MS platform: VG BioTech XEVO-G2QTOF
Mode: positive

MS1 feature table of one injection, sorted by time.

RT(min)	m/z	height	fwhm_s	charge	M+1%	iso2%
14.21	182.960	1.8e2	5	-	-	-
14.21	186.980	1.2e2	5	-	-	-
14.22	188.977	1.2e2	5	-	-	-
14.25	96.960	2.3e2	3	-	-	-
14.27	145.929	4.0e2	7	-	-	-
14.27	262.862	1.1e2	4	-	-	-
14.28	133.950	1.4e2	2	-	-	-
14.29	184.985	3.4e2	2	-	-	-
14.29	145.953	2.0e2	8	-	-	-
14.29	136.951	2.0e2	1	-	-	-
14.29	146.943	1.6e2	3	-	-	-
14.29	184.992	1.6e2	4	-	-	-
14.31	187.958	2.6e2	1	-	-	-
14.31	184.981	1.9e2	2	-	-	-
14.31	182.963	1.5e2	2	-	-	-
14.31	156.970	1.3e2	9	-	-	-
14.31	303.882	1.3e2	1	-	-	-
14.31	147.932	1.2e2	3	-	-	-
14.31	161.969	2.4e2	4	-	-	-
14.31	169.976	1.3e2	9	-	-	-
14.32	149.931	1.1e2	4	-	-	-
14.32	154.967	1.4e2	6	-	-	-
14.32	111.967	1.3e2	2	-	-	-
14.33	275.894	1.3e2	1	-	-	-
14.34	199.990	1.1e2	7	-	-	-
14.35	156.966	3.5e2	4	-	-	-
14.35	96.961	1.8e2	6	-	-	-
14.36	164.946	1.7e2	6	-	-	-
14.36	154.989	1.3e2	4	-	-	-
14.36	186.987	1.6e2	5	-	-	-
14.39	145.927	3.0e2	6	-	-	-
14.39	139.963	2.9e2	8	-	-	-
14.39	111.021	1.4e2	3	-	-	-
14.40	161.973	1.9e2	5	-	-	-
14.40	133.948	1.2e2	5	-	-	-
14.41	171.992	2.0e2	6	-	-	-
14.41	169.977	1.6e2	4	-	-	-
14.42	258.885	2.5e2	3	-	-	-
14.42	187.967	1.8e2	2	-	-	-
14.42	182.959	1.5e2	5	-	-	-
14.43	117.931	2.9e2	5	-	-	-
14.43	186.978	1.7e2	2	-	-	-
14.44	140.994	1.1e2	3	-	-	-
14.45	146.939	1.7e2	3	-	-	-
14.46	235.873	1.2e2	3	-	-	-
14.46	223.063	1.0e2	3	-	-	-
14.46	241.887	1.4e2	9	-	-	-
14.46	129.951	1.1e2	4	-	-	-
14.47	262.859	1.2e2	8	-	-	-
14.47	184.960	1.2e2	11	-	-	-
14.47	187.961	2.1e2	3	-	-	-
14.47	89.940	1.5e2	7	-	-	-
14.48	97.969	1.9e2	2	-	-	-
14.48	169.975	1.2e2	2	-	-	-
14.48	208.944	1.2e2	4	-	-	-
14.48	199.988	1.7e2	2	-	-	-
14.49	136.949	2.1e2	7	-	-	-
14.50	184.987	2.9e2	6	-	-	-
14.50	164.952	1.3e2	4	-	-	-
14.50	146.936	1.9e2	5	-	-	-
14.50	182.963	1.5e2	2	-	-	-
14.50	140.996	1.4e2	3	-	-	-
14.51	258.888	1.4e2	4	-	-	-
14.51	164.944	1.1e2	5	-	-	-
14.51	153.129	1.0e2	6	-	-	-
14.52	107.950	3.2e2	10	-	-	-
14.52	147.934	1.3e2	5	-	-	-
14.54	142.958	2.2e2	3	-	-	-
14.55	128.972	1.4e2	6	-	-	-
14.56	146.933	1.5e2	3	-	-	-
14.56	186.981	1.4e2	5	-	-	-
14.56	149.930	1.1e2	5	-	-	-
14.57	145.929	3.8e2	4	-	-	-
14.57	137.966	1.1e2	3	-	-	-
14.57	241.884	2.1e2	7	-	-	-
14.58	97.971	1.4e2	3	-	-	-
14.59	187.957	1.6e2	2	-	-	-
14.61	159.963	3.2e2	3	-	-	-
14.61	100.933	1.2e2	9	-	-	-
14.62	139.963	3.6e2	4	-	-	-
14.62	171.992	2.2e2	7	-	-	-
14.62	186.977	2.1e2	3	-	-	-
14.62	147.929	1.5e2	3	-	-	-
14.62	191.936	1.1e2	2	-	-	-
14.62	96.960	1.9e2	2	-	-	-
14.62	114.971	1.5e2	3	-	-	-
14.62	187.966	1.3e2	3	-	-	-
14.62	164.947	1.2e2	4	-	-	-
14.63	161.968	3.7e2	3	-	-	-
14.63	143.960	3.6e2	18	-	-	-
14.63	97.968	2.5e2	6	-	-	-
14.63	303.880	1.3e2	2	-	-	-
14.63	275.889	1.1e2	6	-	-	-
14.63	160.969	1.1e2	1	-	-	-
14.64	89.940	1.7e2	2	-	-	-
14.64	145.954	1.5e2	10	-	-	-
14.65	97.971	2.5e2	3	-	-	-
14.65	171.991	2.5e2	6	-	-	-
14.67	208.944	1.2e2	4	-	-	-
14.69	146.937	1.9e2	5	-	-	-
